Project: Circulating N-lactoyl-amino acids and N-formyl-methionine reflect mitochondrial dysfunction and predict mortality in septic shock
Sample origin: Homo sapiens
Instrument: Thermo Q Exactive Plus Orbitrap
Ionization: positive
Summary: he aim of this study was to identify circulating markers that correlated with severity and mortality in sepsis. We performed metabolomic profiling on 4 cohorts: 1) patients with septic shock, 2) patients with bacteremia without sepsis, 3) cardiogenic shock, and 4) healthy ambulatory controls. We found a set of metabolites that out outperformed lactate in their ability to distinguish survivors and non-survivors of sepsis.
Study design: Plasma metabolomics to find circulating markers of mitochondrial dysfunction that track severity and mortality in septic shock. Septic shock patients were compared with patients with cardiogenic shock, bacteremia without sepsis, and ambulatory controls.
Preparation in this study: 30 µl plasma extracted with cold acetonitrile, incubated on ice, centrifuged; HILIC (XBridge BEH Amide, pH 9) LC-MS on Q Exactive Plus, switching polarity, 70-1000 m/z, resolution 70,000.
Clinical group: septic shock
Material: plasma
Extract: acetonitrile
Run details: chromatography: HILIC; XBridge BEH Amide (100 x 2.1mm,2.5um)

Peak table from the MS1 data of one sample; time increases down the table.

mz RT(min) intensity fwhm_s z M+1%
114.733 3.29 2.1e5 9 - -
258.108 3.29 2.1e5 12 - -
437.194 3.29 1.6e5 14 - -
284.185 3.29 1.6e5 12 - -
212.128 3.29 1.4e5 8 - -
263.096 3.29 1.3e5 12 - -
592.039 3.29 9.8e4 14 - -
226.082 3.31 8.9e5 13 1 24
99.043 3.31 3.0e5 10 - -
302.196 3.31 1.8e5 8 - -
562.689 3.31 1.6e5 15 - -
82.945 3.31 1.2e5 26 - -
602.337 3.31 9.0e4 10 - -
279.131 3.33 9.8e5 8 1 11
442.173 3.33 6.6e5 14 1 23
330.227 3.33 5.2e5 20 1 31
490.207 3.33 4.8e5 37 1 25
506.159 3.33 4.8e5 12 1 44
426.143 3.33 3.4e5 14 - -
155.093 3.33 2.0e5 12 - -
257.059 3.33 1.8e5 8 - -
431.529 3.33 1.0e5 10 - -
425.189 3.35 8.8e5 7 1 25
114.056 3.35 8.1e5 9 - -
200.074 3.35 5.3e5 8 - -
137.084 3.35 2.8e5 6 - -
475.170 3.35 1.7e5 17 - -
102.066 3.35 1.6e5 17 - -
356.192 3.37 7.9e5 8 - -
114.028 3.37 4.8e5 7 - -
534.153 3.37 2.0e5 8 - -
346.121 3.37 1.1e5 8 - -
426.321 3.39 3.1e5 21 - -
167.070 3.39 3.1e5 8 - -
122.096 3.39 1.9e5 7 - -
344.144 3.39 1.1e5 6 - -
576.368 3.39 9.8e4 13 - -
554.143 3.41 1.2e6 13 1 28
220.136 3.41 6.0e5 9 - -
203.110 3.41 2.5e5 8 - -
